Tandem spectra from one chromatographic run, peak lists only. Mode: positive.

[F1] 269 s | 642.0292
mz_values: [181.0917, 185.0901, 195.1115, 199.1049, 211.1116, 211.1500, 226.1175, 227.1142, 228.1293, 229.1217, 310.1560, 325.1872, 394.2032, 412.2111, 424.2387, 442.2622, 453.2777, 460.2557, 467.2936, 472.2458, 495.2481, 518.0018, 546.2949, 552.3622, 571.3168, 582.0046, 602.0178, 639.3756]
intensity_values: [28, 26, 27, 32, 25, 27, 89, 36, 45, 31, 26, 32, 28, 39, 24, 24, 29, 26, 29, 25, 24, 25, 68, 34, 40, 31, 100, 31]

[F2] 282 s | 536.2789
mz_values: [104.0534, 110.0668, 120.0812, 130.0674, 133.0632, 157.0954, 158.0982, 171.1135, 181.0962, 183.1106, 187.1036, 199.1063, 201.1209, 206.0959, 207.1087, 217.1393, 248.1581, 251.1194, 261.1563, 279.1183, 282.1432, 330.1772, 349.2065, 389.2244, 399.3194, 446.2574, 447.2145, 447.2649]
intensity_values: [12, 12, 54, 15, 11, 13, 13, 32, 12, 14, 14, 14, 13, 41, 22, 12, 32, 100, 12, 21, 21, 12, 12, 11, 11, 39, 16, 11]

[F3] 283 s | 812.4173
mz_values: [120.0762, 129.0646, 171.1157, 188.1149, 199.1082, 202.0816, 207.1118, 217.1335, 233.1619, 245.1282, 261.1596, 318.1637, 319.1694, 330.1812, 373.2233, 449.2536, 450.2415, 465.2340, 466.2470, 476.2138, 477.2496, 478.2614, 552.2562, 622.0287, 646.1418, 735.5726, 758.6205, 812.4219]
intensity_values: [29, 13, 28, 14, 27, 13, 13, 18, 17, 16, 14, 100, 27, 16, 14, 14, 17, 25, 13, 14, 17, 22, 17, 16, 14, 16, 14, 34]

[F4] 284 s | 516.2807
mz_values: [120.0799, 136.0736, 159.0856, 173.1308, 201.0870, 204.9920, 229.1231, 261.1590, 270.1135, 287.1000, 291.6944, 302.1918, 307.9308, 316.1537, 341.1894, 342.1201, 356.1915, 379.1739, 383.8932, 391.1569, 400.7045, 402.1791, 405.1749, 405.2430, 480.6803, 481.1866, 497.1912, 516.2781]
intensity_values: [28, 14, 18, 19, 12, 12, 11, 12, 12, 11, 15, 12, 11, 13, 11, 12, 13, 12, 11, 12, 13, 13, 11, 12, 13, 13, 12, 100]

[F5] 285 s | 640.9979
mz_values: [110.0723, 120.0788, 129.0999, 150.0624, 159.0912, 195.0866, 199.1097, 199.1781, 209.0870, 217.1639, 235.1133, 237.1241, 244.1369, 283.1427, 300.1561, 302.1335, 328.1917, 347.1375, 355.1775, 390.2167, 514.2809, 525.3547, 558.2794, 558.7733, 590.2883, 602.0147, 603.0184, 622.0323]
intensity_values: [20, 28, 18, 20, 16, 21, 19, 14, 20, 13, 16, 18, 15, 15, 13, 14, 18, 14, 13, 14, 17, 19, 14, 14, 17, 100, 21, 15]

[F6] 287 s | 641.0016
mz_values: [110.0721, 127.0833, 136.0750, 211.1530, 227.1062, 229.1188, 235.1136, 237.1226, 260.1105, 284.1838, 326.1728, 397.2172, 410.1134, 455.9848, 485.1983, 508.7363, 518.0165, 538.0042, 564.2817, 569.2899, 581.9950, 582.0332, 602.0201, 603.0304, 605.4075, 617.9566, 622.0199, 637.9860]
intensity_values: [28, 23, 23, 16, 21, 22, 22, 32, 16, 25, 17, 17, 16, 18, 18, 26, 22, 20, 19, 30, 17, 20, 100, 18, 17, 17, 21, 18]

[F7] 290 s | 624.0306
mz_values: [289.9421, 331.9529, 393.9690, 413.9738, 415.9712, 455.9853, 475.9923, 477.9866, 540.0043, 541.0079, 558.0154, 622.0286, 624.0305]
intensity_values: [1, 1, 2, 2, 2, 2, 3, 5, 13, 2, 4, 100, 2]

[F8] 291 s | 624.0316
mz_values: [289.9431, 331.9524, 351.9599, 393.9704, 413.9770, 415.9719, 455.9849, 457.9814, 475.9932, 477.9868, 540.0046, 541.0110, 558.0126, 622.0285, 624.0326]
intensity_values: [1, 2, 1, 3, 2, 2, 2, 2, 4, 4, 13, 1, 3, 100, 2]

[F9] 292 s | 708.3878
mz_values: [102.0555, 110.0701, 120.0817, 129.1006, 136.0738, 145.0941, 155.0878, 163.0359, 185.0944, 216.1344, 226.1146, 233.1652, 240.1287, 244.1267, 244.1721, 261.1588, 292.1504, 398.9696, 419.7496, 460.2287, 469.2212, 511.2547, 515.2314, 569.3149, 587.2968, 602.0205, 622.0347, 687.3986]
intensity_values: [20, 24, 58, 100, 27, 18, 22, 18, 21, 18, 19, 35, 22, 20, 19, 57, 19, 20, 20, 21, 18, 20, 28, 20, 18, 25, 28, 22]

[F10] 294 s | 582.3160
mz_values: [90.8746, 110.0709, 129.0623, 155.0859, 177.1055, 187.1045, 198.9366, 211.1468, 288.6939, 299.1394, 312.1465, 313.1935, 330.1557, 337.0735, 347.0929, 367.1599, 367.2019, 396.2232, 415.4751, 420.3900, 424.1566, 434.6648, 436.4341, 519.7634, 558.0192, 567.1976, 579.3248, 582.3214]
intensity_values: [13, 15, 11, 11, 12, 11, 12, 17, 12, 14, 14, 12, 12, 13, 12, 11, 12, 14, 13, 12, 13, 13, 12, 13, 27, 12, 12, 100]

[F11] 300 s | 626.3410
mz_values: [102.0550, 110.0711, 126.0532, 129.1005, 139.0914, 213.0850, 289.9523, 291.9395, 302.1744, 311.9511, 331.9593, 351.9469, 392.9717, 413.9830, 456.9832, 475.9830, 477.0024, 477.9895, 478.9945, 541.0081, 542.0086, 559.0137, 622.0252, 623.0309, 623.3464, 623.8278, 624.0305, 626.3444]
intensity_values: [4, 5, 4, 4, 3, 4, 4, 4, 3, 4, 4, 4, 4, 4, 3, 4, 6, 7, 9, 16, 6, 8, 6, 100, 4, 4, 30, 20]

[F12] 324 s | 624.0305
mz_values: [289.9393, 331.9521, 393.9686, 413.9763, 415.9706, 455.9875, 475.9927, 477.9886, 540.0046, 541.0056, 558.0149, 622.0287, 624.0315]
intensity_values: [1, 1, 2, 2, 1, 2, 3, 5, 11, 2, 4, 100, 3]

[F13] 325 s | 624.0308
mz_values: [269.9363, 289.9429, 331.9525, 351.9596, 393.9697, 413.9764, 415.9704, 455.9881, 475.9939, 477.9895, 540.0049, 541.0068, 558.0150, 622.0294, 624.0335]
intensity_values: [1, 1, 2, 1, 3, 2, 2, 3, 3, 6, 13, 2, 4, 100, 3]

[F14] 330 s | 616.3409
mz_values: [129.1031, 133.0850, 136.0705, 159.0756, 169.0806, 172.1142, 187.1458, 201.1040, 228.1703, 232.1175, 253.1824, 369.2070, 383.7452, 407.2168, 408.8651, 420.1862, 438.1532, 467.7224, 470.4941, 478.1922, 520.2084, 540.0630, 570.2307, 581.0265, 585.9448, 614.0084, 614.3320, 616.3438]
intensity_values: [40, 37, 24, 24, 25, 25, 25, 24, 30, 29, 26, 34, 24, 27, 25, 26, 25, 24, 27, 24, 25, 27, 27, 28, 27, 37, 56, 100]

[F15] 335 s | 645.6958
mz_values: [102.0643, 124.0832, 129.1009, 133.0849, 144.0777, 159.1115, 177.1120, 188.1014, 194.8289, 227.1069, 298.1577, 314.2036, 322.1769, 330.2032, 340.1795, 349.1864, 385.2126, 402.6713, 423.4195, 454.0038, 496.6857, 514.7666, 544.2802, 570.7300, 616.6193, 643.3408, 644.0139, 645.6893]
intensity_values: [17, 17, 22, 35, 28, 23, 24, 28, 18, 22, 16, 24, 18, 16, 26, 23, 17, 16, 17, 16, 18, 21, 16, 18, 20, 22, 100, 44]

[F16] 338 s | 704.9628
mz_values: [102.0516, 104.0519, 110.0715, 129.1016, 136.0746, 157.0967, 173.1297, 175.0710, 183.1126, 187.1418, 197.1272, 199.0694, 201.1195, 203.0642, 215.1424, 217.1368, 223.1524, 260.1053, 262.1018, 313.1564, 373.1878, 511.3492, 596.4130, 602.0107, 630.3279, 644.0082, 654.1305, 668.8950]
intensity_values: [26, 37, 43, 85, 56, 34, 25, 31, 34, 46, 25, 27, 25, 26, 36, 40, 30, 100, 34, 25, 38, 28, 27, 29, 25, 32, 28, 45]

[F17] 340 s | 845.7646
mz_values: [129.1024, 136.0750, 159.0938, 171.1143, 173.0838, 185.0856, 186.1251, 187.1438, 195.1075, 199.1106, 202.1269, 215.1373, 240.1319, 242.1455, 260.1030, 300.1226, 345.2045, 373.1865, 383.1694, 401.1706, 405.1829, 520.3215, 540.2610, 577.8310, 584.3211, 622.0291, 700.1313, 797.4933]
intensity_values: [100, 53, 25, 30, 23, 25, 34, 43, 21, 22, 20, 19, 30, 23, 20, 25, 20, 21, 20, 20, 20, 21, 20, 20, 22, 28, 22, 28]

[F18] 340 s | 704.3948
mz_values: [102.0565, 104.0519, 110.0711, 129.1019, 136.0752, 169.1313, 187.1441, 200.1332, 215.1343, 217.1380, 239.1442, 243.1345, 244.0948, 260.1079, 261.1703, 300.1156, 369.1696, 373.1958, 432.7830, 441.2548, 453.7942, 454.2985, 459.2618, 604.8622, 644.0057, 644.3527, 669.4068, 704.3992]
intensity_values: [42, 53, 53, 100, 60, 31, 39, 32, 31, 29, 37, 31, 34, 52, 38, 30, 29, 34, 34, 31, 32, 31, 42, 33, 54, 32, 46, 55]

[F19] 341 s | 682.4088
mz_values: [102.0692, 110.0741, 111.0744, 129.0992, 133.0884, 155.8464, 201.1179, 226.1216, 228.1315, 258.1158, 275.0553, 301.7835, 308.1612, 329.1513, 357.2176, 404.7422, 416.7456, 455.2620, 465.7399, 477.9046, 478.0003, 528.9370, 530.0498, 575.2886, 593.5759, 602.2964, 622.0287, 623.0343]
intensity_values: [18, 12, 12, 24, 12, 12, 21, 18, 12, 12, 11, 11, 15, 11, 17, 11, 11, 13, 11, 11, 20, 11, 13, 11, 11, 12, 100, 19]

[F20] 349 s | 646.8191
mz_values: [102.0560, 120.0804, 129.1000, 130.0863, 136.0780, 152.1467, 168.1217, 175.0903, 181.1069, 187.1437, 209.0811, 209.1028, 284.1132, 357.1538, 359.2064, 369.2143, 373.4521, 394.9920, 415.7119, 421.6985, 442.8227, 446.2596, 508.2304, 523.2296, 549.6182, 594.3193, 622.2812, 644.0114]
intensity_values: [26, 42, 29, 18, 52, 17, 19, 16, 28, 18, 18, 23, 21, 17, 19, 24, 17, 19, 19, 17, 17, 25, 17, 21, 17, 22, 25, 100]

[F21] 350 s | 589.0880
mz_values: [50.9241, 101.1022, 102.0669, 119.0860, 124.0789, 133.0826, 144.0738, 146.0936, 155.0975, 159.0934, 166.0867, 174.0698, 177.1096, 277.0878, 327.1756, 343.1657, 348.2068, 401.1865, 408.2009, 464.2150, 465.2221, 466.2340, 526.2992, 559.0239, 574.8589, 576.5590, 587.3123, 589.0934]
intensity_values: [16, 17, 45, 18, 46, 59, 38, 50, 26, 24, 38, 18, 41, 25, 16, 16, 20, 19, 26, 100, 33, 24, 20, 18, 16, 20, 22, 18]

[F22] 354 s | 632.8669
mz_values: [102.0643, 110.0677, 124.0812, 129.0556, 132.0779, 133.0850, 137.0479, 144.0757, 146.0903, 166.0864, 174.0727, 175.0941, 177.1101, 178.1134, 187.1090, 188.1004, 196.0836, 209.1091, 210.1146, 232.1269, 233.0744, 251.1376, 254.1439, 277.1222, 375.1973, 450.8245, 493.2568, 567.3731]
intensity_values: [35, 20, 18, 12, 19, 100, 13, 21, 21, 15, 13, 12, 49, 12, 14, 12, 19, 12, 17, 19, 14, 13, 13, 12, 16, 12, 15, 13]

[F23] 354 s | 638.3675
mz_values: [102.0668, 110.0729, 124.0809, 129.1015, 131.0682, 133.0853, 137.0646, 144.0775, 146.0953, 166.0908, 168.1088, 169.0987, 175.0878, 177.1139, 178.1148, 190.1195, 199.0994, 212.1342, 221.1388, 233.0747, 239.9733, 361.1934, 393.2073, 463.2593, 602.0181, 620.3295, 623.3634, 625.3351]
intensity_values: [48, 20, 24, 32, 19, 100, 14, 17, 37, 25, 35, 16, 25, 35, 20, 14, 16, 14, 16, 14, 16, 14, 16, 14, 42, 14, 14, 18]

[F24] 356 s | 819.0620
mz_values: [110.0723, 120.0794, 129.1046, 136.0781, 159.0908, 171.1091, 185.0968, 199.1057, 200.1360, 207.1136, 209.1016, 221.1098, 238.1193, 248.1158, 258.1040, 282.1474, 300.1589, 301.1617, 318.1656, 319.1705, 337.1917, 365.1883, 395.1583, 408.2424, 436.2326, 465.2235, 587.2315, 622.2880]
intensity_values: [32, 52, 30, 37, 18, 34, 18, 48, 17, 17, 21, 25, 18, 18, 18, 19, 25, 24, 100, 25, 24, 54, 24, 27, 22, 28, 17, 25]

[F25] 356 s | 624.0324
mz_values: [289.9421, 331.9542, 351.9590, 393.9696, 413.9753, 415.9735, 455.9864, 475.9922, 477.9898, 540.0051, 541.0098, 558.0147, 622.0288, 624.0333]
intensity_values: [1, 2, 1, 4, 2, 2, 2, 3, 5, 13, 1, 4, 100, 2]

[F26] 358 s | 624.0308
mz_values: [289.9430, 331.9529, 393.9703, 413.9766, 415.9750, 455.9871, 475.9923, 477.9889, 540.0047, 541.0076, 558.0147, 622.0286, 624.0286]
intensity_values: [1, 1, 2, 2, 2, 2, 2, 4, 11, 2, 5, 100, 3]

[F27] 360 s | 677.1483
mz_values: [102.0668, 124.0798, 129.1026, 131.0654, 133.0855, 136.0747, 137.0589, 144.0759, 146.0944, 155.0964, 168.1082, 175.0869, 177.1117, 178.1151, 188.1018, 190.1215, 199.0920, 199.1251, 210.1144, 218.1004, 221.1395, 232.1319, 367.2209, 389.7251, 481.2851, 526.3023, 530.8817, 675.6247]
intensity_values: [38, 40, 19, 14, 100, 10, 16, 14, 43, 12, 13, 13, 28, 12, 22, 14, 13, 14, 12, 9, 17, 11, 9, 9, 10, 9, 9, 17]

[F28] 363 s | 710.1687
mz_values: [102.0663, 110.0711, 113.0582, 124.0779, 129.1031, 131.0569, 133.0847, 136.0743, 137.0614, 140.0315, 141.1040, 144.0786, 146.0913, 155.0965, 159.0930, 166.0884, 168.1076, 177.1109, 178.1177, 188.1009, 199.1253, 210.1155, 221.1383, 240.1215, 254.1466, 265.1694, 503.2732, 708.3833]
intensity_values: [30, 13, 16, 33, 33, 16, 100, 17, 16, 13, 14, 31, 22, 48, 13, 32, 17, 58, 24, 16, 18, 16, 35, 15, 13, 19, 13, 18]

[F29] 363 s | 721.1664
mz_values: [102.0673, 113.0586, 117.0921, 120.0801, 122.0631, 124.0813, 129.1017, 131.0673, 133.0851, 144.0764, 146.0924, 155.0988, 166.0901, 168.1051, 174.0713, 175.0928, 177.1101, 188.1000, 199.1213, 210.1131, 221.1391, 232.1257, 276.1524, 691.3351, 719.3862, 719.4326, 719.6426, 721.1561]
intensity_values: [52, 16, 10, 14, 11, 16, 14, 14, 100, 25, 18, 29, 14, 13, 23, 11, 45, 22, 15, 18, 12, 12, 12, 10, 12, 11, 13, 33]

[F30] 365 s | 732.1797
mz_values: [102.0665, 117.0927, 120.0784, 124.0778, 129.1009, 131.0650, 133.0860, 144.0757, 146.0906, 155.0979, 159.1000, 166.0889, 168.1031, 171.1117, 175.0950, 177.1113, 188.1037, 210.1148, 219.1142, 220.1244, 221.1374, 240.1376, 249.1600, 254.1440, 265.1644, 481.2566, 535.3002, 730.6641]
intensity_values: [54, 12, 23, 45, 11, 21, 100, 28, 28, 28, 11, 51, 13, 11, 17, 66, 26, 16, 11, 12, 29, 12, 12, 12, 13, 12, 11, 11]

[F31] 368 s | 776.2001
mz_values: [102.0662, 117.0892, 124.0793, 133.0863, 134.0895, 137.0645, 143.1147, 144.0753, 146.0935, 155.0984, 166.0894, 168.1080, 177.1126, 178.1142, 188.1026, 190.1196, 199.1263, 210.1142, 221.1383, 232.1286, 234.1513, 254.1389, 265.1638, 283.1709, 331.1706, 419.2095, 551.0846, 622.0375]
intensity_values: [58, 20, 40, 100, 28, 14, 14, 58, 57, 44, 30, 21, 84, 15, 32, 17, 18, 17, 28, 23, 16, 18, 19, 15, 15, 14, 15, 20]

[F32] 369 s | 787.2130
mz_values: [102.0655, 110.0732, 117.0890, 120.0780, 124.0796, 129.1020, 131.0702, 133.0850, 144.0763, 146.0917, 161.0396, 166.0663, 166.0883, 168.1046, 177.1122, 185.0945, 188.1030, 199.1221, 210.1156, 221.1370, 254.1440, 284.1417, 353.2080, 507.2577, 692.9042, 721.6537, 785.4307, 785.6807]
intensity_values: [35, 10, 9, 18, 41, 14, 14, 100, 15, 32, 10, 10, 34, 12, 61, 9, 23, 12, 13, 16, 13, 9, 13, 10, 9, 11, 11, 11]

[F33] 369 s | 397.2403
mz_values: [95.9193, 98.0963, 115.9596, 129.9888, 165.9381, 182.9966, 184.8752, 184.9645, 205.0946, 206.1134, 215.0895, 240.8436, 249.0949, 253.1919, 259.0684, 270.9712, 279.0838, 279.9356, 285.1711, 285.8470, 294.9496, 295.9725, 309.9878, 327.9502, 336.9896, 337.2052, 355.9571, 371.9895]
intensity_values: [60, 60, 100, 73, 61, 64, 62, 62, 62, 66, 66, 61, 67, 81, 69, 67, 68, 62, 61, 70, 72, 69, 62, 62, 62, 61, 74, 61]

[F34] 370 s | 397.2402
mz_values: [107.0610, 113.9634, 115.9597, 117.9616, 137.0600, 140.9929, 151.0099, 151.9775, 163.0486, 177.9805, 179.9456, 181.0472, 181.9266, 186.8886, 204.9762, 212.9181, 229.9250, 247.1011, 248.9128, 251.0871, 257.9196, 269.9435, 277.1057, 281.9036, 308.8885, 309.9457, 316.9894, 371.9578]
intensity_values: [32, 25, 100, 27, 36, 31, 28, 25, 27, 27, 25, 27, 25, 26, 25, 25, 31, 26, 30, 25, 27, 39, 32, 28, 32, 29, 27, 26]

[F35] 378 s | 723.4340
mz_values: [102.0657, 124.0796, 129.1002, 133.0849, 134.0879, 139.0320, 144.0763, 146.0912, 155.0991, 166.0893, 174.0768, 177.1121, 178.1134, 188.1038, 210.1159, 221.1378, 232.1270, 254.1387, 277.0957, 285.1409, 331.1749, 347.1652, 393.1932, 481.2599, 525.2874, 537.2839, 701.3934, 721.4417]
intensity_values: [29, 25, 16, 100, 14, 12, 53, 30, 26, 56, 14, 80, 11, 49, 27, 19, 19, 25, 15, 11, 10, 13, 10, 15, 11, 11, 11, 11]

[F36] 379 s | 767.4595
mz_values: [102.0665, 124.0795, 129.1036, 131.0594, 133.0852, 144.0762, 146.0915, 155.0965, 164.0965, 166.0880, 168.1045, 177.1113, 188.1003, 204.7698, 210.1152, 221.1339, 232.1296, 243.1213, 251.0742, 254.1412, 262.1229, 303.1058, 375.1965, 393.2090, 441.2484, 745.4185, 765.1812, 765.6310]
intensity_values: [36, 35, 19, 13, 99, 63, 52, 22, 16, 62, 15, 100, 37, 13, 28, 19, 30, 16, 13, 14, 15, 13, 18, 14, 16, 17, 21, 16]

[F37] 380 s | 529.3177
mz_values: [102.0656, 124.0803, 125.0223, 130.0447, 131.0576, 133.0850, 139.0517, 144.0771, 146.0926, 152.0565, 161.0650, 163.0260, 174.0705, 177.0790, 177.1122, 185.0794, 188.0999, 189.0435, 203.0997, 207.0500, 218.0986, 233.0658, 240.1093, 254.1435, 277.0968, 284.1328, 393.2116, 525.2805]
intensity_values: [44, 39, 18, 28, 33, 100, 17, 29, 20, 38, 23, 19, 38, 23, 78, 19, 27, 23, 17, 17, 24, 33, 24, 25, 22, 21, 22, 19]

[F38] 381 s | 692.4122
mz_values: [102.0661, 111.0745, 117.0928, 129.1017, 131.0737, 133.0848, 144.0783, 146.0956, 155.0988, 166.0880, 175.0838, 177.1102, 178.1183, 188.1044, 189.0425, 197.1650, 199.1260, 210.1147, 221.1373, 232.1256, 235.7881, 243.1175, 265.1621, 277.0900, 339.1631, 602.0228, 649.9844, 672.2164]
intensity_values: [63, 24, 22, 28, 25, 86, 88, 24, 53, 40, 25, 100, 28, 34, 21, 25, 25, 27, 22, 27, 24, 37, 21, 31, 22, 22, 34, 21]

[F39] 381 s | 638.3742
mz_values: [102.0662, 117.0891, 124.0790, 131.0621, 133.0850, 137.0606, 144.0760, 146.0929, 155.0971, 166.0885, 168.1044, 174.0693, 177.1115, 188.1028, 196.0851, 199.0926, 201.1091, 210.1136, 218.0997, 221.1375, 232.1295, 233.0696, 243.1194, 254.1409, 284.1375, 331.1713, 437.2359, 569.3084]
intensity_values: [42, 14, 40, 13, 100, 10, 42, 23, 13, 27, 13, 15, 70, 18, 14, 12, 10, 18, 10, 20, 17, 14, 14, 10, 11, 11, 18, 11]

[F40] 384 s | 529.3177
mz_values: [102.0673, 111.0410, 124.0802, 131.0576, 133.0854, 137.0616, 139.0314, 144.0758, 145.0187, 146.0911, 148.0358, 152.0594, 155.1013, 166.0859, 174.0692, 177.1114, 188.0986, 196.0863, 207.0535, 210.1171, 218.0977, 219.1040, 221.1396, 233.0653, 240.1094, 277.0943, 437.2364, 481.2650]
intensity_values: [67, 28, 39, 28, 100, 46, 37, 44, 59, 40, 28, 36, 41, 50, 59, 85, 47, 47, 40, 30, 42, 30, 45, 43, 29, 38, 36, 44]

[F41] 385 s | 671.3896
mz_values: [102.0667, 110.0713, 117.0889, 124.0794, 133.0847, 134.0880, 144.0745, 146.0940, 155.0995, 166.0893, 168.1058, 174.0708, 177.1124, 188.1002, 190.1179, 196.0838, 199.1264, 210.1148, 214.1085, 221.1359, 233.1312, 265.1444, 284.1404, 375.2094, 393.2011, 437.2246, 615.3334, 669.5790]
intensity_values: [27, 14, 15, 39, 100, 15, 39, 46, 18, 60, 17, 18, 68, 32, 17, 23, 14, 15, 13, 14, 14, 13, 13, 15, 15, 13, 14, 23]

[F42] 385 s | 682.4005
mz_values: [102.0677, 117.0894, 124.0791, 133.0857, 137.0587, 144.0764, 146.0918, 149.0836, 155.0966, 161.0584, 166.0876, 174.0671, 177.1097, 188.1015, 189.0463, 190.1217, 196.0846, 199.0945, 210.1150, 221.1325, 232.1319, 233.0711, 265.1395, 437.2411, 463.2534, 569.3164, 581.3227, 622.0236]
intensity_values: [47, 18, 52, 100, 15, 47, 18, 18, 31, 17, 85, 15, 67, 25, 14, 16, 20, 14, 27, 29, 14, 16, 14, 23, 17, 15, 16, 47]

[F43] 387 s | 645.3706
mz_values: [102.0670, 124.0813, 133.0855, 144.0747, 146.0919, 148.0384, 152.0536, 166.0876, 167.0927, 168.1098, 174.0678, 177.1111, 188.0981, 199.0968, 221.1131, 232.1303, 233.0673, 262.1197, 308.1440, 337.1614, 349.1894, 393.2012, 419.2208, 481.2569, 524.2855, 622.0312, 639.2852, 645.3726]
intensity_values: [42, 41, 86, 54, 20, 18, 18, 100, 25, 20, 24, 100, 32, 17, 20, 30, 24, 20, 17, 16, 17, 17, 24, 24, 21, 22, 17, 21]

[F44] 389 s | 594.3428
mz_values: [102.0675, 124.0798, 133.0838, 144.0761, 146.0927, 155.0983, 166.0902, 174.0717, 175.0892, 177.1118, 178.1183, 188.1037, 189.0420, 190.1207, 193.1130, 196.0820, 207.0524, 210.1143, 219.1128, 232.1266, 262.1258, 284.1337, 303.9138, 349.1737, 394.2056, 437.2366, 507.2803, 525.2917]
intensity_values: [52, 80, 100, 39, 77, 29, 29, 36, 17, 70, 22, 22, 19, 35, 21, 33, 17, 33, 32, 40, 21, 19, 21, 20, 25, 27, 18, 27]

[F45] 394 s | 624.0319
mz_values: [331.9543, 351.9590, 393.9694, 413.9776, 415.9698, 455.9867, 475.9923, 477.9888, 540.0056, 541.0062, 558.0165, 622.0292, 624.0307]
intensity_values: [2, 1, 3, 2, 1, 2, 3, 5, 11, 2, 4, 100, 2]

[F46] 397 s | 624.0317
mz_values: [289.9428, 331.9521, 351.9590, 393.9709, 413.9765, 415.9726, 455.9869, 475.9922, 477.9879, 540.0048, 541.0106, 558.0140, 622.0282, 624.0312]
intensity_values: [1, 1, 2, 3, 2, 2, 3, 3, 5, 12, 2, 4, 100, 3]

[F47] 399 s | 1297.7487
mz_values: [110.0685, 111.0933, 115.0864, 120.0798, 129.0624, 129.1011, 136.0746, 191.1111, 203.1026, 212.1094, 231.1106, 284.1213, 338.6817, 358.1594, 564.2986, 655.3364, 656.8724, 657.0906, 677.8588, 684.6053, 684.8582, 703.3745, 842.0891, 874.7833, 912.4616, 1023.9869, 1233.3077, 1272.4176]
intensity_values: [24, 27, 37, 100, 22, 83, 68, 24, 25, 24, 24, 29, 24, 27, 23, 29, 23, 30, 23, 25, 41, 23, 24, 25, 25, 27, 29, 25]

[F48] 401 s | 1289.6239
mz_values: [120.0799, 129.1013, 136.0728, 138.0519, 189.1226, 199.1100, 244.0885, 274.0857, 284.1232, 298.1758, 324.1281, 427.2073, 483.7464, 553.2803, 605.7940, 649.8669, 656.6085, 656.8376, 678.3645, 684.6343, 684.8546, 731.1314, 731.3734, 735.1409, 785.4244, 913.1323, 1262.6108, 1278.0602]
intensity_values: [100, 68, 43, 26, 47, 41, 30, 29, 51, 28, 34, 30, 29, 26, 30, 29, 39, 28, 30, 27, 65, 29, 28, 28, 32, 46, 26, 27]

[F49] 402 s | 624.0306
mz_values: [289.9435, 331.9529, 393.9691, 413.9742, 415.9704, 455.9860, 457.9805, 475.9920, 477.9888, 540.0045, 541.0072, 558.0135, 622.0283, 624.0312]
intensity_values: [1, 2, 3, 2, 2, 3, 1, 3, 5, 13, 2, 4, 100, 3]

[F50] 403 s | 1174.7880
mz_values: [120.0807, 129.1020, 136.0732, 159.0887, 172.1062, 200.1017, 216.0984, 225.1183, 243.1510, 244.0915, 258.1452, 630.4196, 630.9223, 716.9518, 717.4367, 718.3676, 772.9715, 823.9910, 840.3937, 889.0335, 890.0275, 996.5840, 997.0677, 997.5707, 1038.5616, 1047.0999, 1047.6122, 1048.0869]
intensity_values: [75, 100, 67, 37, 40, 36, 40, 37, 33, 48, 36, 67, 35, 44, 35, 34, 34, 77, 38, 79, 39, 64, 51, 60, 37, 49, 64, 38]

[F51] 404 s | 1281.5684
mz_values: [120.0810, 140.0703, 143.1149, 173.1288, 186.1249, 187.0744, 203.0970, 221.1287, 264.1380, 273.1577, 284.1257, 638.0901, 656.3447, 656.8466, 674.3324, 677.8587, 684.6100, 684.8557, 699.0702, 713.4044, 773.0026, 824.0039, 859.6747, 889.0529, 889.5182, 996.5585, 1103.6410, 1105.1191]
intensity_values: [100, 20, 19, 20, 19, 20, 21, 19, 22, 35, 33, 20, 20, 20, 20, 19, 25, 32, 21, 25, 23, 27, 19, 21, 20, 31, 22, 21]

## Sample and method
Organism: Homo sapiens
Mass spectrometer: maXis
Preparation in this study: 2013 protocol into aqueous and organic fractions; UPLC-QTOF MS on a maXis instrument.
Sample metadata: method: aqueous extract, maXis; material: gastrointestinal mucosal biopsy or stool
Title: Human dataset
Accession: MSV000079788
